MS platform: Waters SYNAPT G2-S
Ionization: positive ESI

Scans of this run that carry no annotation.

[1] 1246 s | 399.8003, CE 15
main peaks: 128.9875, 189.9857, 204.9483, 233.8736, 236.1457, 240.8753, 244.8328, 245.7905, 246.8166, 247.8101, 249.8039, 263.0197, 268.8681, 270.8812, 276.3359, 282.8130, 284.7983, 287.9619, 295.8339, 295.8414, 310.8151, 314.8109, 315.9568, 318.2726, 325.7917, 339.8003, 340.8240, 342.8284, 344.7776, 347.7387, 359.2715, 360.2906, 363.8172, 366.7902, 376.9007, 385.8024

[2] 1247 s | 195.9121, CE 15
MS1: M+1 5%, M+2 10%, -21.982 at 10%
main peaks: 100.9146, 106.9531, 117.8721, 120.9544, 132.9014, 134.9400, 153.9221, 156.9625, 179.9320

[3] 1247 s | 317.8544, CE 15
main peaks: 116.9296, 116.9438, 122.8812, 137.0679, 139.9905, 180.8514, 180.8920, 185.8961, 189.8794, 193.8431, 196.8251, 197.7779, 198.9271, 209.8316, 211.1208, 214.8280, 215.8228, 217.8456, 217.8785, 231.8598, 232.8299, 234.8356, 236.8842, 236.9094, 239.8300, 243.7857, 253.1541, 257.8093, 258.8574, 258.8885, 260.8501, 261.8032, 276.1161, 276.8648, 277.8219, 278.8318

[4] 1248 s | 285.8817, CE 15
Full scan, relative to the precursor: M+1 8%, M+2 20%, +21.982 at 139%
other peaks: 140.9590, 156.8647, 158.8968, 162.9333, 164.0567, 182.9070, 186.0739, 195.8474, 195.8669, 196.8948, 201.8538, 203.8543, 208.8856, 210.8765, 210.8855, 212.0810, 213.2695, 215.8857, 215.9753, 220.1255, 226.8988, 229.8449, 237.2708, 241.8802, 245.8941, 250.8995, 270.9111 | main peaks: 172.8618, 192.8691, 209.8720, 209.8769, 211.8711, 212.8701, 227.8859, 233.0260, 253.0426

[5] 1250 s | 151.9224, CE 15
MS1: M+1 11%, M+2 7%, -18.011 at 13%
main peaks: 100.6994

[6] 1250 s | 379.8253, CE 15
main peaks: 122.9503, 128.0738, 131.0418, 140.9149, 176.1851, 180.9584, 188.9198, 200.8826, 204.8301, 205.0025, 214.8315, 227.8175, 230.8291, 230.8399, 233.8402, 236.8723, 245.8281, 247.8237, 253.9826, 261.1232, 263.8369, 265.8079, 267.1076, 269.8224, 279.7823, 283.7877, 288.7803, 292.3562, 292.8310, 299.8436, 303.7927, 317.8460, 317.8632, 320.9257, 327.8004, 361.7922

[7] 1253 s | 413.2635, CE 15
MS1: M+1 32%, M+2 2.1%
main peaks: 122.9507, 152.1082, 184.8902, 200.8892, 204.8331, 206.9029, 207.8438, 210.8359, 218.8931, 231.8338, 249.8131, 261.7805, 264.8092, 265.7062, 265.8042, 267.8085, 269.8008, 277.8346, 278.8354, 281.8067, 284.8166, 289.7877, 298.8039, 306.7733, 310.8593, 312.8063, 324.8289, 326.8231, 328.0616, 333.7540, 334.7971, 357.7982, 366.8178, 372.8943, 377.8723, 413.2597

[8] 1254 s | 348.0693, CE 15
other peaks: 112.9024, 136.0644, 171.8544, 188.8387, 188.9191, 203.0339, 206.0897, 214.8277, 217.8190, 231.8271, 249.8264, 249.8370, 251.8274, 261.8474, 272.8172, 274.8181, 278.8755, 288.7803, 309.8024 | main peaks: 151.9245, 178.0687, 184.9586, 201.8335, 204.8330, 215.1426, 218.9964, 238.8780, 246.8373, 264.8292, 269.8439, 270.8388, 289.8067, 305.8643, 323.6802, 327.8727, 329.8014

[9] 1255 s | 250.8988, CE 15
main peaks: 120.0416, 128.8705, 132.9031, 133.9127, 134.9424, 149.9060, 150.9138, 151.9195, 151.9270, 152.9064, 160.9152, 161.0213, 164.9326, 167.9170, 176.9013, 188.8594, 189.0896, 190.8513, 193.9176, 199.9301, 206.8195, 208.9828, 212.8694, 216.8575, 222.8838, 223.1935, 228.0863, 241.1040, 241.9241

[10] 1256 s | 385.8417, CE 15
main peaks: 140.0678, 184.8887, 190.9359, 202.8710, 206.8210, 207.8419, 208.8331, 213.1989, 228.8228, 232.8405, 234.8732, 244.7917, 248.8259, 251.8100, 251.8186, 252.9210, 254.8436, 255.8526, 264.7984, 264.8055, 265.8878, 272.8595, 273.8545, 277.8359, 281.8504, 284.8082, 287.7927, 287.8514, 288.0764, 320.8784, 323.8329, 327.2991, 329.8016, 329.9186, 366.7460, 373.1606

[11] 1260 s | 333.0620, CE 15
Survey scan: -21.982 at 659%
main peaks: 121.9832, 133.0985, 135.0053, 164.9785, 165.0356, 169.8977, 172.8838, 180.8999, 181.8964, 189.8260, 195.8197, 196.8931, 197.8583, 198.8735, 200.8901, 201.8273, 202.8453, 204.8270, 205.8320, 207.8843, 214.8389, 217.8461, 230.0673, 232.8263, 233.8247, 235.8263, 240.8785, 241.8766, 247.1806, 249.8254, 250.8192, 254.8430, 258.8870, 266.8736, 292.8570, 314.8763

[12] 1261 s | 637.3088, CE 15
main peaks: 104.0617, 174.1810, 197.8432, 254.9364, 258.1368, 262.9266, 264.0128, 311.0768, 311.3236, 323.7782, 357.6631, 358.8247, 362.0412, 366.8635, 372.1567, 387.1801, 393.7573, 411.1450, 412.7432, 417.7880, 433.7535, 454.8807, 455.7625, 457.8268, 475.4692, 480.6915, 494.1078, 519.7203, 529.2399, 553.9944, 558.6819, 570.7039, 580.7285, 582.2410, 593.6430, 600.6431
